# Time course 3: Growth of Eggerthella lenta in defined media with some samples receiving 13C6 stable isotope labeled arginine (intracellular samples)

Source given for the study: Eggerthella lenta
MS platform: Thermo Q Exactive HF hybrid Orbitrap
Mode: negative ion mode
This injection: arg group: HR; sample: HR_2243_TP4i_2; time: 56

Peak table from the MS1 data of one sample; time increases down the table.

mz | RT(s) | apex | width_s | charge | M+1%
277.9066 | 69 | 4.4e4 | 6 | - | -
202.9981 | 69 | 3.9e4 | 4 | - | -
333.8387 | 70 | 1.9e5 | 5 | - | -
296.8922 | 70 | 1.8e5 | 6 | - | -
326.9036 | 70 | 1.2e5 | 4 | - | -
273.8273 | 70 | 1.0e5 | 4 | - | -
392.8956 | 70 | 1.0e5 | 4 | - | -
318.8717 | 70 | 9.9e4 | 3 | - | -
335.8357 | 70 | 9.4e4 | 5 | - | -
341.8982 | 70 | 4.2e4 | 4 | - | -
131.0714 | 70 | 3.5e4 | 10 | - | -
417.8548 | 70 | 2.8e4 | 5 | - | -
264.9346 | 70 | 7.7e4 | 4 | - | -
80.9750 | 70 | 2.1e4 | 15 | - | -
214.1450 | 71 | 1.6e5 | 4 | - | -
275.9062 | 71 | 1.5e5 | 12 | - | -
109.0296 | 71 | 1.2e5 | 28 | - | -
209.9190 | 71 | 7.8e4 | 7 | - | -
137.0244 | 71 | 3.3e4 | 7 | - | -
146.9428 | 71 | 3.2e4 | 3 | - | -
118.0299 | 71 | 3.2e4 | 5 | - | -
351.8677 | 71 | 2.1e4 | 7 | - | -
341.2703 | 73 | 5.2e4 | 3 | - | -
316.9094 | 73 | 3.4e4 | 9 | - | -
87.9254 | 73 | 3.1e4 | 7 | - | -
241.1085 | 73 | 3.1e4 | 3 | - | -
165.9293 | 73 | 2.1e4 | 5 | - | -
98.9070 | 73 | 2.0e4 | 3 | - | -
285.9088 | 73 | 1.9e4 | 3 | - | -
145.0508 | 73 | 1.4e4 | 3 | - | -
159.0858 | 73 | 1.4e4 | 3 | - | -
364.8741 | 73 | 1.4e4 | 5 | - | -
239.9039 | 73 | 2.1e5 | 5 | - | -
185.0821 | 73 | 1.6e5 | 3 | - | -
240.9024 | 73 | 1.3e5 | 5 | - | -
349.8675 | 73 | 9.9e4 | 5 | 1 | 13
170.8842 | 73 | 8.8e4 | 5 | - | -
141.8681 | 73 | 7.4e4 | 7 | - | -
186.8977 | 73 | 7.1e4 | 5 | - | -
122.8942 | 73 | 6.8e4 | 6 | - | -
183.8981 | 73 | 6.6e4 | 21 | - | -
366.8575 | 73 | 6.4e4 | 5 | - | -
190.9764 | 73 | 5.7e4 | 13 | - | -
118.9269 | 73 | 5.4e4 | 6 | - | -
386.8416 | 73 | 5.3e4 | 5 | - | -
185.8658 | 73 | 5.1e4 | 5 | - | -
163.9137 | 73 | 4.4e4 | 5 | - | -
146.9711 | 73 | 4.3e4 | 12 | - | -
244.8972 | 73 | 4.2e4 | 7 | - | -
282.8412 | 73 | 4.1e4 | 6 | - | -
348.8595 | 73 | 3.5e4 | 5 | - | -
146.9415 | 73 | 3.4e4 | 8 | - | -
199.8870 | 73 | 3.3e4 | 5 | - | -
307.8563 | 73 | 3.2e4 | 4 | - | -
146.9067 | 73 | 3.1e4 | 18 | - | -
340.8552 | 73 | 3.1e4 | 5 | - | -
231.9966 | 73 | 3.1e4 | 6 | - | -
182.8967 | 73 | 3.0e4 | 7 | - | -
129.9364 | 73 | 2.8e4 | 5 | - | -
172.9579 | 73 | 2.7e4 | 6 | - | -
211.9147 | 73 | 2.5e4 | 3 | - | -
137.9051 | 73 | 2.5e4 | 5 | - | -
149.9132 | 73 | 2.4e4 | 4 | - | -
284.8384 | 73 | 2.4e4 | 7 | - | -
110.9759 | 73 | 2.4e4 | 7 | - | -
124.8912 | 73 | 2.3e4 | 5 | - | -
202.9291 | 73 | 2.2e4 | 3 | - | -
340.8364 | 73 | 2.1e4 | 4 | - | -
166.8918 | 73 | 2.0e4 | 4 | - | -
320.8648 | 73 | 1.9e4 | 3 | - | -
182.9195 | 73 | 1.9e4 | 5 | - | -
193.9108 | 73 | 1.7e4 | 3 | - | -
83.0251 | 73 | 1.6e4 | 4 | - | -
294.1799 | 73 | 1.4e4 | 3 | - | -
232.7642 | 73 | 1.4e4 | 4 | - | -
146.9660 | 74 | 2.2e5 | 5 | - | -
336.8591 | 74 | 2.1e5 | 5 | 1 | 11
117.9287 | 74 | 1.9e5 | 6 | 1 | 8
221.0821 | 74 | 1.9e5 | 2 | - | -
85.9997 | 74 | 1.8e5 | 7 | - | -
163.9288 | 74 | 1.8e5 | 5 | - | -
240.9111 | 74 | 1.7e5 | 5 | - | -
180.8997 | 74 | 1.2e5 | 5 | - | -
197.8900 | 74 | 9.6e4 | 5 | - | -
114.9341 | 74 | 8.2e4 | 7 | - | -
136.8632 | 74 | 8.0e4 | 7 | - | -
226.9092 | 74 | 7.7e4 | 5 | - | -
191.8552 | 74 | 7.3e4 | 6 | - | -
165.0225 | 74 | 6.9e4 | 7 | - | -
174.9562 | 74 | 6.4e4 | 5 | - | -
136.9099 | 74 | 5.3e4 | 7 | - | -
199.0976 | 74 | 5.2e4 | 4 | - | -
160.8421 | 74 | 4.9e4 | 9 | - | -
185.8959 | 74 | 4.8e4 | 22 | - | -
205.9234 | 74 | 4.7e4 | 5 | - | -
129.9758 | 74 | 4.6e4 | 4 | - | -
143.8651 | 74 | 4.5e4 | 8 | - | -
213.8835 | 74 | 4.4e4 | 5 | - | -
181.0871 | 74 | 4.0e4 | 3 | - | -
249.9222 | 74 | 3.8e4 | 4 | - | -
290.8540 | 74 | 3.8e4 | 5 | - | -
108.9357 | 74 | 3.5e4 | 7 | - | -
148.9428 | 74 | 3.3e4 | 4 | - | -
60.4752 | 74 | 3.3e4 | 5 | - | -
82.9543 | 74 | 3.3e4 | 7 | - | -
190.9386 | 74 | 3.2e4 | 4 | - | -
190.9184 | 74 | 3.1e4 | 3 | - | -
321.8723 | 74 | 3.0e4 | 5 | - | -
180.9191 | 74 | 3.0e4 | 4 | - | -
379.8660 | 74 | 2.9e4 | 4 | - | -
221.9030 | 74 | 2.8e4 | 4 | - | -
60.4761 | 74 | 2.8e4 | 3 | - | -
204.9322 | 74 | 2.6e4 | 4 | - | -
286.1847 | 74 | 2.5e4 | 5 | - | -
218.8765 | 74 | 2.4e4 | 10 | - | -
136.0995 | 74 | 2.4e4 | 3 | - | -
157.9313 | 74 | 2.2e4 | 5 | - | -
188.8948 | 74 | 2.1e4 | 3 | - | -
335.8623 | 74 | 2.0e4 | 5 | - | -
182.9887 | 74 | 1.9e4 | 5 | - | -
138.9069 | 74 | 1.8e4 | 4 | - | -
196.8945 | 74 | 1.7e4 | 3 | - | -
231.8701 | 74 | 1.6e4 | 5 | - | -
190.8886 | 74 | 1.5e4 | 3 | - | -
140.9862 | 74 | 2.2e5 | 5 | - | -
128.9596 | 74 | 1.0e5 | 33 | - | -
103.9203 | 74 | 5.4e4 | 7 | - | -
143.0714 | 74 | 4.4e4 | 3 | - | -
123.9020 | 74 | 3.9e4 | 5 | - | -
213.9169 | 74 | 3.8e4 | 3 | - | -
100.9536 | 74 | 3.6e4 | 4 | - | -
131.0907 | 74 | 3.4e4 | 5 | - | -
63.9926 | 74 | 3.3e4 | 6 | - | -
227.1291 | 74 | 2.9e4 | 3 | - | -
174.0885 | 74 | 2.8e4 | 7 | - | -
212.0634 | 74 | 2.7e4 | 6 | - | -
161.8845 | 74 | 2.7e4 | 4 | - | -
231.8652 | 74 | 2.6e4 | 7 | - | -
194.9057 | 74 | 2.4e4 | 4 | - | -
162.9401 | 74 | 2.2e4 | 4 | - | -
62.9854 | 74 | 1.8e4 | 3 | - | -
94.9808 | 74 | 1.7e4 | 3 | - | -
264.9477 | 75 | 1.4e5 | 3 | - | -
187.1341 | 75 | 6.2e4 | 5 | - | -
197.0820 | 75 | 5.9e4 | 3 | - | -
159.8868 | 75 | 4.2e4 | 5 | - | -
180.1087 | 75 | 3.0e4 | 5 | - | -
171.0664 | 76 | 2.3e5 | 5 | - | -
173.1184 | 76 | 1.5e5 | 3 | - | -
119.0172 | 76 | 1.2e5 | 3 | - | -
159.1027 | 76 | 8.4e4 | 6 | - | -
211.0978 | 76 | 6.5e4 | 3 | - | -
122.0329 | 76 | 3.3e4 | 3 | - | -
171.1027 | 76 | 3.0e4 | 5 | - | -
228.9698 | 77 | 1.8e5 | 45 | - | -
175.9814 | 77 | 7.7e4 | 9 | - | -
103.9765 | 77 | 3.8e4 | 3 | - | -
300.9196 | 77 | 1.1e5 | 5 | - | -
92.0071 | 77 | 8.6e4 | 209 | - | -
270.2078 | 77 | 6.8e4 | 2 | - | -
203.9368 | 77 | 5.6e4 | 6 | - | -
102.9335 | 77 | 4.7e4 | 6 | - | -
297.9247 | 77 | 4.3e4 | 3 | - | -
207.9312 | 77 | 3.1e4 | 6 | - | -
215.0743 | 77 | 2.7e4 | 8 | - | -
101.9521 | 77 | 2.5e4 | 2 | - | -
118.0510 | 78 | 2.0e5 | 81 | - | -
229.1446 | 78 | 1.5e5 | 3 | - | -
145.0870 | 78 | 1.2e5 | 4 | - | -
104.0355 | 78 | 8.2e4 | 5 | - | -
231.8850 | 78 | 8.1e4 | 6 | - | -
361.8726 | 78 | 5.5e4 | 4 | - | -
273.8274 | 78 | 4.9e4 | 8 | - | -
297.1531 | 78 | 4.9e4 | 4 | - | -
258.0808 | 78 | 4.3e4 | 22 | - | -
213.9373 | 78 | 3.3e4 | 11 | - | -
210.8842 | 79 | 2.2e5 | 9 | - | -
288.9004 | 79 | 2.0e5 | 5 | - | -
241.9138 | 79 | 2.0e5 | 7 | - | -
154.9738 | 79 | 1.9e5 | 3 | - | -
333.8388 | 79 | 1.5e5 | 10 | - | -
212.8830 | 79 | 1.3e5 | 13 | - | -
238.8584 | 79 | 1.2e5 | 11 | - | -
429.8598 | 79 | 1.0e5 | 3 | - | -
351.8437 | 79 | 1.0e5 | 4 | - | -
290.8998 | 79 | 1.0e5 | 8 | - | -
347.8896 | 79 | 1.0e5 | 4 | - | -
403.8838 | 79 | 9.7e4 | 3 | - | -
411.8549 | 79 | 9.6e4 | 6 | - | -
479.8691 | 79 | 8.4e4 | 4 | - | -
489.8712 | 79 | 8.3e4 | 3 | - | -
417.8546 | 79 | 6.8e4 | 5 | - | -
342.8967 | 79 | 6.7e4 | 5 | - | -
341.8981 | 79 | 6.5e4 | 4 | - | -
263.8821 | 79 | 6.5e4 | 7 | - | -
233.9361 | 79 | 6.4e4 | 46 | - | -
353.8405 | 79 | 5.7e4 | 4 | - | -
438.8734 | 79 | 4.8e4 | 4 | - | -
435.8939 | 79 | 4.8e4 | 4 | - | -
255.9294 | 79 | 4.7e4 | 6 | - | -
328.9039 | 79 | 4.7e4 | 4 | - | -
212.1333 | 79 | 4.2e4 | 9 | - | -
190.9788 | 79 | 4.0e4 | 9 | - | -
314.8796 | 79 | 3.8e4 | 4 | - | -
212.0200 | 79 | 3.6e4 | 17 | - | -
307.9068 | 79 | 3.5e4 | 3 | - | -
371.9015 | 79 | 2.7e4 | 4 | - | -
112.6477 | 80 | 1.8e5 | 3 | - | -
215.1289 | 80 | 1.6e5 | 2 | - | -
439.8886 | 80 | 1.5e5 | 2 | - | -
507.8758 | 80 | 1.1e5 | 3 | - | -
485.8419 | 80 | 9.3e4 | 3 | - | -
335.8357 | 80 | 8.7e4 | 10 | - | -
240.8554 | 80 | 8.1e4 | 11 | - | -
260.9164 | 80 | 8.0e4 | 7 | - | -
152.9780 | 80 | 7.9e4 | 4 | - | -
532.8662 | 80 | 7.8e4 | 3 | - | -
384.9356 | 80 | 6.7e4 | 4 | - | -
275.8243 | 80 | 6.4e4 | 6 | - | -
303.9138 | 80 | 6.4e4 | 4 | - | -
213.9111 | 80 | 5.3e4 | 5 | - | -
292.8868 | 80 | 4.4e4 | 9 | - | -
134.8946 | 80 | 4.2e4 | 9 | - | -
271.0162 | 80 | 4.1e4 | 5 | - | -
452.8500 | 80 | 3.9e4 | 5 | - | -
141.0306 | 80 | 3.4e4 | 12 | - | -
356.1692 | 80 | 1.0e5 | 3 | - | -
180.9731 | 80 | 5.3e4 | 8 | - | -
60.5447 | 80 | 3.9e4 | 3 | - | -
262.9117 | 80 | 3.2e4 | 7 | - | -
98.9392 | 80 | 2.8e4 | 16 | - | -
142.9290 | 80 | 2.5e4 | 10 | - | -
179.3976 | 80 | 2.3e4 | 6 | - | -
201.1134 | 82 | 1.8e5 | 4 | - | -
290.8540 | 82 | 3.0e4 | 9 | - | -
360.8578 | 82 | 2.7e4 | 5 | - | -
285.8533 | 82 | 2.7e4 | 5 | - | -
145.9308 | 82 | 2.3e4 | 10 | - | -
301.9173 | 82 | 2.3e4 | 6 | - | -
172.9579 | 82 | 2.1e4 | 8 | - | -
118.9264 | 82 | 2.1e4 | 6 | - | -
203.8881 | 82 | 1.7e4 | 6 | - | -
328.2319 | 83 | 6.7e4 | 16 | - | -
173.1184 | 83 | 4.3e4 | 6 | - | -
283.8563 | 83 | 4.1e4 | 6 | - | -
190.8805 | 83 | 4.1e4 | 19 | - | -
248.8874 | 83 | 3.9e4 | 5 | - | -
148.9390 | 83 | 3.8e4 | 34 | - | -
202.9981 | 83 | 3.2e4 | 8 | - | -
103.9766 | 83 | 2.9e4 | 4 | - | -
96.0092 | 83 | 2.4e4 | 13 | - | -
293.8850 | 83 | 1.6e4 | 3 | - | -
293.8985 | 84 | 1.5e4 | 9 | - | -
233.1548 | 84 | 2.0e4 | 49 | - | -
117.9190 | 84 | 1.9e4 | 9 | - | -
147.9392 | 85 | 6.0e4 | 42 | - | -
297.9249 | 85 | 3.8e4 | 6 | - | -
102.9336 | 85 | 3.5e4 | 9 | - | -
114.9341 | 85 | 3.4e4 | 17 | - | -
291.8993 | 85 | 2.9e4 | 9 | - | -
377.0340 | 85 | 2.8e4 | 5 | - | -
146.9414 | 85 | 2.6e4 | 17 | - | -
118.0299 | 85 | 2.1e4 | 26 | - | -
257.8572 | 85 | 1.9e4 | 11 | - | -
314.2163 | 85 | 1.8e4 | 8 | - | -
299.8663 | 85 | 1.7e4 | 6 | 3 | 89
149.9369 | 85 | 1.5e4 | 14 | - | -
207.0512 | 85 | 1.4e4 | 38 | - | -
136.8932 | 85 | 1.4e4 | 8 | - | -
112.9649 | 86 | 1.5e5 | 6 | - | -
298.9431 | 86 | 3.1e4 | 9 | - | -
255.0874 | 86 | 3.1e4 | 3 | - | -
199.0977 | 86 | 2.7e4 | 3 | - | -
231.0123 | 86 | 2.7e4 | 3 | - | -
222.8300 | 86 | 2.6e4 | 12 | - | -
212.0863 | 86 | 2.4e4 | 6 | - | -
190.9384 | 86 | 2.4e4 | 8 | - | -
118.9041 | 86 | 2.2e4 | 6 | - | -
116.9064 | 86 | 2.0e4 | 11 | - | -
91.0075 | 86 | 2.0e4 | 5 | - | -
218.9737 | 86 | 1.7e4 | 9 | - | -
172.0406 | 86 | 1.5e4 | 5 | - | -
131.0826 | 86 | 1.5e4 | 39 | - | -
214.8212 | 86 | 1.8e4 | 6 | - | -
99.9259 | 87 | 7.5e4 | 17 | - | -
90.9883 | 87 | 5.2e4 | 8 | - | -
163.0250 | 87 | 4.5e4 | 5 | - | -
159.1028 | 87 | 3.5e4 | 7 | - | -
103.9202 | 87 | 3.5e4 | 10 | - | -
231.8651 | 87 | 2.8e4 | 26 | - | -
221.9030 | 87 | 2.7e4 | 30 | - | -
215.0744 | 87 | 1.9e4 | 27 | - | -
126.0309 | 87 | 1.9e4 | 9 | - | -
150.9163 | 87 | 1.7e4 | 33 | - | -
231.9181 | 87 | 1.7e4 | 11 | - | -
348.8596 | 88 | 3.7e4 | 23 | - | -
185.9475 | 88 | 3.0e4 | 10 | - | -
154.0146 | 88 | 2.6e4 | 5 | - | -
180.1087 | 88 | 2.6e4 | 31 | - | -
351.8679 | 88 | 1.8e4 | 29 | - | -
200.1294 | 88 | 2.2e5 | 3 | - | -
152.9864 | 88 | 1.4e5 | 9 | - | -
318.0444 | 88 | 6.3e4 | 5 | - | -
91.0194 | 88 | 5.6e4 | 8 | - | -
127.0401 | 88 | 5.4e4 | 5 | - | -
146.9713 | 88 | 3.3e4 | 27 | - | -
231.9972 | 88 | 3.1e4 | 23 | - | -
286.1849 | 88 | 3.0e4 | 9 | - | -
157.9313 | 88 | 2.5e4 | 33 | - | -
190.8885 | 88 | 2.1e4 | 7 | - | -
231.9454 | 88 | 1.9e4 | 12 | - | -
116.9070 | 88 | 1.6e4 | 3 | - | -
156.0303 | 88 | 1.5e4 | 29 | - | -
151.0400 | 88 | 1.4e4 | 11 | - | -
138.0278 | 88 | 1.4e4 | 11 | - | -
294.8310 | 88 | 1.4e4 | 18 | - | -
85.9997 | 89 | 1.7e5 | 39 | - | -
157.0507 | 89 | 1.3e5 | 4 | 1 | 13
212.1294 | 89 | 3.4e4 | 11 | - | -
205.0354 | 89 | 3.0e4 | 8 | - | -
319.0285 | 89 | 2.5e4 | 6 | - | -
172.0252 | 89 | 2.3e4 | 7 | - | -
241.9137 | 89 | 2.3e4 | 6 | - | -
321.8724 | 89 | 1.9e4 | 33 | - | -
250.0571 | 89 | 1.8e4 | 4 | - | -
144.0303 | 89 | 1.6e4 | 4 | - | -
243.1238 | 89 | 1.5e4 | 3 | - | -
267.0473 | 90 | 4.7e4 | 5 | - | -
174.0885 | 90 | 3.2e4 | 41 | - | -
212.0161 | 90 | 2.3e4 | 6 | - | -
204.0514 | 90 | 1.9e4 | 6 | - | -
482.7902 | 90 | 1.5e4 | 19 | - | -
138.0561 | 91 | 1.4e5 | 4 | - | -
182.0460 | 91 | 4.0e4 | 4 | - | -
215.8687 | 91 | 6.7e4 | 82 | - | -
95.0252 | 91 | 2.5e4 | 22 | - | -
268.0313 | 91 | 2.1e4 | 12 | - | -
190.9380 | 91 | 2.0e4 | 12 | - | -
201.9327 | 91 | 1.4e4 | 14 | - | -
145.0700 | 91 | 1.4e4 | 31 | - | -
185.0820 | 92 | 2.7e4 | 12 | - | -
265.1481 | 92 | 2.0e4 | 42 | - | -
360.8813 | 92 | 1.9e4 | 44 | - | -
118.9264 | 92 | 1.6e4 | 7 | - | -
179.0351 | 92 | 1.4e4 | 4 | - | -
137.0245 | 93 | 1.9e5 | 11 | - | -
145.0871 | 93 | 4.8e4 | 10 | - | -
190.9179 | 93 | 2.1e4 | 10 | - | -
187.0250 | 93 | 1.7e4 | 7 | - | -
97.0660 | 94 | 1.1e5 | 4 | - | -
101.0245 | 94 | 5.3e4 | 4 | - | -
143.0350 | 94 | 1.9e4 | 16 | - | -
99.0452 | 95 | 1.6e4 | 6 | - | -
227.8946 | 96 | 2.2e4 | 35 | - | -
541.3068 | 96 | 1.5e4 | 8 | - | -
265.8511 | 97 | 6.6e4 | 37 | - | -
221.0820 | 97 | 4.9e4 | 3 | - | -
153.9000 | 97 | 3.7e4 | 35 | - | -
191.0006 | 97 | 2.1e4 | 22 | - | -
201.0769 | 97 | 1.9e4 | 8 | - | -
524.3166 | 97 | 1.9e4 | 6 | - | -
342.2476 | 97 | 1.8e4 | 6 | - | -
114.0197 | 97 | 1.7e4 | 29 | - | -
84.0092 | 97 | 1.6e4 | 34 | - | -
212.0870 | 97 | 1.6e4 | 9 | - | -
146.9455 | 97 | 1.6e4 | 8 | - | -
184.8899 | 97 | 1.4e4 | 16 | - | -
237.9305 | 97 | 1.4e4 | 19 | - | -
525.3193 | 97 | 1.4e4 | 5 | - | -
82.9542 | 97 | 1.8e5 | 4 | - | -
328.2319 | 97 | 9.6e4 | 7 | 1 | 21
307.8561 | 97 | 5.2e4 | 41 | - | -
339.8386 | 97 | 5.0e4 | 36 | - | -
90.9885 | 97 | 4.9e4 | 13 | - | -
217.8656 | 97 | 4.5e4 | 29 | - | -
100.9535 | 97 | 2.5e4 | 33 | - | -
231.8698 | 97 | 2.3e4 | 28 | - | -
141.0016 | 97 | 1.8e4 | 41 | - | -
181.9919 | 97 | 1.8e4 | 9 | - | -
510.3009 | 97 | 1.5e4 | 4 | - | -
101.9519 | 97 | 1.4e4 | 38 | - | -
136.8632 | 98 | 1.3e5 | 38 | - | -
225.8975 | 98 | 5.6e4 | 37 | - | -
219.8456 | 98 | 5.5e4 | 37 | - | -
123.9020 | 98 | 3.1e4 | 38 | - | -
229.8744 | 98 | 2.8e4 | 34 | - | -
178.0510 | 98 | 1.4e4 | 36 | - | -
115.0765 | 98 | 9.0e4 | 7 | - | -
84.9513 | 98 | 7.5e4 | 6 | - | -
267.8482 | 98 | 4.2e4 | 38 | - | -
87.9254 | 98 | 2.5e4 | 26 | - | -
167.9318 | 98 | 2.5e4 | 6 | - | -
172.8679 | 98 | 1.9e4 | 33 | - | -
193.9323 | 98 | 1.5e4 | 19 | - | -
197.8899 | 99 | 1.5e5 | 36 | - | -
129.0194 | 99 | 1.4e5 | 6 | - | -
349.8675 | 99 | 9.6e4 | 37 | - | -
112.9626 | 99 | 3.5e4 | 4 | - | -
314.2163 | 99 | 2.2e4 | 8 | - | -
190.9187 | 99 | 2.2e4 | 9 | - | -
